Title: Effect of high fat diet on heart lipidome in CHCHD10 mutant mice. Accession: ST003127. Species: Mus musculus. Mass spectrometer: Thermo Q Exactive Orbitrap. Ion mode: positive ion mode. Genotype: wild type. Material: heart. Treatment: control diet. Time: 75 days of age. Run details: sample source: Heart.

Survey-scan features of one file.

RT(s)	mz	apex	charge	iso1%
1316	608.5972	1.2e7	1	43
1316	590.5867	9.8e6	1	47
1317	628.5506	5.4e7	1	42
1317	659.5212	2.0e7	1	42
1317	772.2727	1.3e7	1	68
1318	654.5662	2.1e8	1	45
1318	634.6127	1.4e7	1	48
1318	616.6023	9.8e6	1	46
1319	812.6963	8.2e6	1	49
1320	593.5974	9.0e7	1	42
1320	694.7172	2.6e7	1	47
1320	829.7145	1.3e7	1	33
1320	680.7006	9.6e6	1	46
1320	592.6750	7.0e6	1	45
1323	685.5365	2.4e7	1	45
1323	701.5106	8.0e6	1	41
1324	680.5816	2.9e8	1	46
1324	706.5968	1.1e8	1	49
1324	711.5521	8.6e6	1	52
1326	666.6024	2.4e7	1	46
1327	640.5870	1.1e8	1	44
1327	645.5421	2.7e7	1	44
1327	614.5714	2.1e7	1	43
1327	341.3045	1.5e7	1	23
1327	339.2889	1.3e7	1	20
1327	579.5342	1.3e7	1	42
1327	619.5268	8.0e6	1	41
1329	605.5497	2.5e7	1	43
1330	670.6103	1.5e7	1	47
1331	648.6282	7.4e7	1	48
1331	630.6178	5.3e7	1	45
1333	872.7088	1.2e7	1	56
1333	846.6934	1.1e7	1	53
1333	644.5946	8.4e6	1	41
1334	622.6129	8.3e7	1	46
1334	604.6023	6.9e7	1	44
1337	843.7305	1.1e7	1	56
1338	846.2915	1.0e7	1	78
1338	694.5972	8.3e6	1	46
1338	906.7736	6.8e6	-	-
1341	744.5917	3.2e7	1	52
1341	727.5652	2.2e7	1	56
1341	768.6705	8.2e6	1	55
1343	794.6860	1.1e7	1	52
1344	904.7586	1.3e7	1	59
1344	650.6431	1.0e7	1	44
1344	930.7743	7.7e6	1	69
1346	647.5027	7.9e7	1	48
1347	814.6696	2.5e8	1	59
1350	636.6282	5.0e7	1	45
1350	618.6176	3.8e7	1	50
1352	409.3305	3.0e7	1	26
1352	383.3149	2.1e7	1	26
1352	752.6747	1.7e7	1	51
1352	623.5027	1.5e7	1	45
1352	766.6904	1.4e7	1	57
1352	551.5038	7.6e6	1	36
1352	738.6593	6.8e6	1	43
1352	778.6900	6.7e6	1	63
1353	682.5972	1.1e9	1	47
1353	708.6124	4.6e8	1	49
1353	656.5816	2.6e8	1	44
1353	734.6280	4.8e7	1	50
1353	577.5193	1.9e7	1	40
1353	573.4872	1.3e7	1	46
1354	920.3100	6.8e6	1	90
1357	599.5028	3.2e8	1	42
1359	668.6178	7.3e6	1	42
1360	642.6026	7.2e6	1	51
1361	625.5182	3.6e7	1	43
1361	649.5181	2.1e7	1	48
1362	836.7324	8.9e6	1	59
1364	650.6436	9.1e7	1	47
1364	632.6330	6.5e7	1	46
1364	862.7479	1.2e7	1	60
1365	696.6125	2.6e7	1	46
1365	722.6280	9.4e6	1	48
1369	601.5180	1.7e8	1	40
1372	627.5339	1.7e7	1	43
1374	652.6594	1.1e7	1	45
1375	866.7788	4.7e7	1	57
1375	437.3619	1.2e7	1	29
1375	840.7625	1.0e7	1	61
1375	549.4873	6.9e6	1	39
1376	736.6436	2.0e8	1	51
1376	575.5029	1.5e7	1	49
1376	794.7220	1.2e7	1	60
1376	780.7061	1.1e7	1	60
1376	838.7474	1.1e7	1	54
1378	762.6593	2.3e7	1	57
1379	710.6283	6.3e8	1	49
1379	684.6127	1.7e8	1	48
1379	411.3463	1.1e7	1	27
1379	788.6747	8.5e6	1	51
1380	409.3305	7.8e6	1	24
1381	888.7637	1.1e7	1	62
1383	812.6536	1.3e9	1	60
1383	795.6275	6.2e8	1	60
1383	864.7634	3.7e7	1	60
1383	882.7314	2.5e7	1	68
1383	855.6828	1.7e7	1	69
1383	713.5493	1.5e7	1	54
1383	645.4868	1.3e7	1	48
1383	603.4400	1.3e7	1	43
1383	467.3150	9.4e6	1	40
1383	577.4247	8.3e6	1	45
1383	591.4402	7.2e6	1	38
1383	906.7726	7.1e6	1	67
1383	671.5023	7.1e6	1	60
1383	523.3776	7.0e6	1	35
1385	890.7790	3.3e7	1	64
1385	839.6646	1.5e7	1	73
1385	535.3777	1.1e7	1	34
1385	868.7163	9.7e6	1	65
1385	854.7023	8.9e6	-	-
1385	896.7472	7.7e6	1	89
1385	817.6090	7.0e6	1	58
1386	916.7945	1.2e7	1	67
1389	724.6436	6.9e6	1	49
1390	1056.8334	6.7e6	1	76
1392	894.8093	5.5e7	1	61
1392	603.5341	4.3e7	1	46
1392	920.8251	3.0e7	1	58
1392	577.5185	2.7e7	1	41
1393	868.7928	1.1e7	1	55
1395	808.7372	7.2e6	1	51
1396	738.6596	2.2e8	1	50
1396	764.6750	1.3e8	1	53
1398	790.6906	6.5e7	1	56
1398	822.7529	6.7e6	1	70
1399	712.6439	6.8e7	1	48
1400	816.7062	4.7e7	1	54
1400	918.8099	2.2e7	1	68
1401	892.7942	4.6e7	1	61
1402	842.7220	4.0e7	1	62
1404	892.7385	8.7e6	1	69
1406	868.7377	3.2e7	1	60
1406	918.7535	1.2e7	1	60
1407	944.7688	3.4e7	1	67
1408	922.8389	1.3e7	1	57
1408	994.7844	1.2e7	1	72
1410	968.7688	1.3e7	1	71
1413	766.6907	2.5e8	1	51
1413	880.7160	1.4e8	1	66
1413	863.6898	4.6e7	1	71
1413	866.7783	1.6e7	1	71
1414	818.7218	3.6e8	1	58
1414	792.7063	3.5e8	1	57
1414	740.6751	5.2e7	1	48
1414	876.8002	1.0e7	1	60
1414	850.7840	8.6e6	1	66
1416	970.7836	2.3e7	1	64
1416	902.8160	9.2e6	1	63
1416	862.7849	7.4e6	1	54
1418	844.7374	3.6e8	1	58
1419	890.7786	2.6e7	1	57
1419	864.7623	1.5e7	1	65
1419	996.7986	1.2e7	1	63
1419	928.8312	9.3e6	1	59
1420	870.7530	2.9e8	1	61
1420	896.7683	2.0e8	1	63
1420	894.7532	5.0e7	1	70
1420	916.7933	9.5e6	1	72
1420	954.8473	6.8e6	1	60
1422	946.7841	1.1e8	1	68
1423	920.7687	9.3e7	1	68
1423	780.7068	8.5e6	1	57
1425	832.7380	1.7e7	1	59
1425	806.7223	1.4e7	1	49
1426	972.7989	2.1e7	1	73
1426	858.7531	1.4e7	1	60
1426	884.7687	6.9e6	1	75
1428	998.8137	1.2e7	1	71
1429	894.8101	3.4e7	1	63
1429	920.8255	2.3e7	1	65
1430	876.8024	1.0e7	-	-
1431	794.7219	6.2e8	1	54
1431	890.8158	2.9e7	1	77
1431	549.4873	2.5e7	1	37
1431	878.8145	1.7e7	1	72
1431	521.4559	1.4e7	1	37
1432	820.7376	1.3e9	1	60
1432	768.7065	7.0e7	1	53
1432	904.8304	3.7e7	1	64
1432	547.4714	1.5e7	1	46
1432	825.6920	1.2e7	1	45
1434	846.7531	1.6e9	1	60
1434	575.5029	2.0e7	1	46
1434	864.7999	1.7e7	1	53
1434	851.7086	1.6e7	1	65
1435	930.8466	3.9e7	1	71
1435	916.8317	2.9e7	1	68
1435	573.4873	8.7e6	-	-
1435	523.4717	7.7e6	1	45
1436	872.7685	1.3e9	1	59
1436	956.8618	2.9e7	1	64
1436	918.8062	1.9e7	1	76
1436	928.8312	8.0e6	1	55
1437	898.7839	6.5e8	1	67
1437	942.8464	2.4e7	1	71
1437	599.5030	7.6e6	-	-
1438	948.7998	1.1e8	1	69
1438	892.7926	3.2e7	1	64
1438	982.8777	1.7e7	1	56
1438	974.8148	1.6e7	1	76
1438	877.7243	1.5e7	1	67
1438	903.7398	1.3e7	1	53
1438	968.8635	1.2e7	1	73
1440	922.7842	1.9e8	1	63
1442	834.7536	5.3e7	1	61
1442	808.7378	3.0e7	1	50
1443	950.8137	9.4e7	1	61
1443	860.7688	6.3e7	1	62
1443	886.7841	3.4e7	1	73
1444	924.7989	2.6e8	1	64
1444	976.8288	1.3e7	1	70
1444	912.7997	8.1e6	1	59
1444	929.7541	7.5e6	1	53
1448	932.8620	4.9e7	1	70
1448	918.8469	4.3e7	1	59
1448	944.8622	3.0e7	-	-
1449	848.7688	2.8e9	1	58
1449	829.7971	1.0e8	1	54
1449	603.5341	1.9e7	1	44
1449	523.4717	1.2e7	1	42
1449	828.7904	8.3e6	-	-
1449	908.8529	6.8e6	-	-
1450	822.7533	1.3e9	1	58
1450	549.4871	5.1e7	1	39
1450	577.5188	3.8e7	1	40
1450	849.8569	9.3e6	-	-
1453	874.7842	2.5e9	1	62
1453	900.7996	1.0e9	1	68
1453	551.5038	1.5e7	1	42
1453	857.7569	1.0e7	-	-
1453	822.6725	8.2e6	-	-
1454	796.7376	1.3e8	1	50
1454	575.5027	4.7e7	1	50
1454	892.8310	2.5e7	1	58
1454	601.5183	2.4e7	1	40
1454	875.7158	7.4e6	-	-
1454	971.8809	7.4e6	-	-
1455	906.8465	2.7e7	1	73
1455	945.8656	2.0e7	-	-
1456	984.8936	1.9e7	1	86
1458	958.8780	3.9e7	1	65
1459	879.7396	1.7e7	1	66
1459	853.7240	1.7e7	1	62
1459	970.8781	1.1e7	-	-
1459	905.7562	1.0e7	1	60
1461	862.7843	1.3e8	1	57
1461	888.7997	9.0e7	1	65
1461	952.8300	6.5e7	1	68
1461	914.8152	2.1e7	1	93
1462	926.8149	1.4e8	1	64
1462	836.7689	7.4e7	1	58
1462	978.8459	1.2e7	1	81
1462	810.7537	1.0e7	1	53
1464	834.5990	7.1e6	-	-
1465	907.7701	2.0e7	1	59
1466	986.9093	4.9e7	1	71
1466	972.8933	3.9e7	1	64
1467	902.8150	2.2e9	1	63
1467	961.8970	3.8e7	-	-
1468	603.5338	6.2e7	1	48
1471	876.7998	3.5e9	1	63
1471	922.8699	8.4e6	-	-
1472	577.5182	1.3e8	1	36
1472	851.8726	1.0e7	-	-
1472	605.5434	8.6e6	1	28
1472	859.7727	6.9e6	-	-
1473	850.7845	2.7e9	1	58
1476	960.8933	5.2e7	-	-
1476	551.5027	3.8e7	1	38
1476	850.8702	1.5e7	-	-
1477	824.7688	1.9e8	1	54
1477	946.8778	3.9e7	1	67
1477	908.8591	7.4e6	1	53
1478	928.8292	6.2e7	1	73
1478	934.8777	6.0e7	1	63
1478	920.8620	4.4e7	1	64
1478	898.7845	7.7e6	1	54
1479	881.7550	2.0e7	1	60
1479	855.7393	1.7e7	1	58
1480	954.8461	2.4e7	1	62
1480	846.7537	1.2e7	-	-
1480	980.8616	6.8e6	1	75
1482	890.8153	9.8e7	1	61
1482	916.8307	4.5e7	1	65
1483	864.8000	7.8e7	1	63
1483	873.7722	7.1e6	-	-
1484	820.7377	9.5e6	-	-
1484	838.7842	7.0e6	1	52
1486	369.3510	9.9e6	1	34
1486	690.6168	7.5e6	1	62
1488	930.8462	2.8e8	1	69
1488	1014.9376	7.4e6	1	66
1489	909.7852	2.4e7	-	-
1489	956.8605	1.0e7	1	88
1490	904.8308	2.3e9	1	63
1490	988.9244	4.9e7	1	78
1490	974.9095	4.3e7	1	67
1490	905.7594	6.7e6	-	-
1492	878.8157	2.6e9	1	62
1492	962.9086	6.4e7	1	70
1492	605.5496	5.8e7	1	40
1492	948.8930	5.2e7	1	64
1492	579.5344	2.2e7	1	49
1494	910.7890	1.4e7	-	-
1497	852.7993	1.5e8	1	57
1497	883.7709	2.5e7	1	57
1500	945.8632	7.1e6	-	-
1501	944.8619	7.4e6	-	-
1502	918.8465	3.4e7	1	65
1503	892.8312	3.1e7	1	63
1508	862.8213	8.8e6	1	76
1509	958.8778	3.4e7	1	63
1509	836.8051	8.9e6	1	60
1509	937.8169	7.6e6	1	59
1511	932.8618	2.0e8	1	67
1513	906.8465	9.0e8	1	64
1513	911.8015	2.6e7	1	59
1513	605.5495	2.1e7	1	42
1513	990.9400	2.1e7	1	78
1513	976.9248	1.4e7	1	68
1514	881.8337	2.9e7	1	33
1519	946.8777	1.0e7	1	67
1520	921.8656	7.6e6	1	34
1523	369.3511	9.9e6	1	35
1523	881.7564	7.6e6	1	64
1526	986.9095	1.1e7	1	68
1527	960.8938	2.7e7	1	71
1530	934.8779	3.7e7	1	64
1641	876.8006	1.2e7	1	59
1641	850.7848	9.0e6	1	56
1641	834.6004	8.1e6	1	54
1652	834.5990	2.4e7	1	52
1652	810.5989	1.8e7	1	53
1652	760.5836	1.6e7	1	48
1652	788.6148	1.1e7	1	52
1652	876.7994	1.1e7	1	62
1652	758.5683	9.1e6	1	49
1652	850.7837	8.6e6	1	58
1652	786.5993	8.3e6	1	51
1653	806.5679	2.0e7	1	53
1653	782.5680	1.5e7	1	48
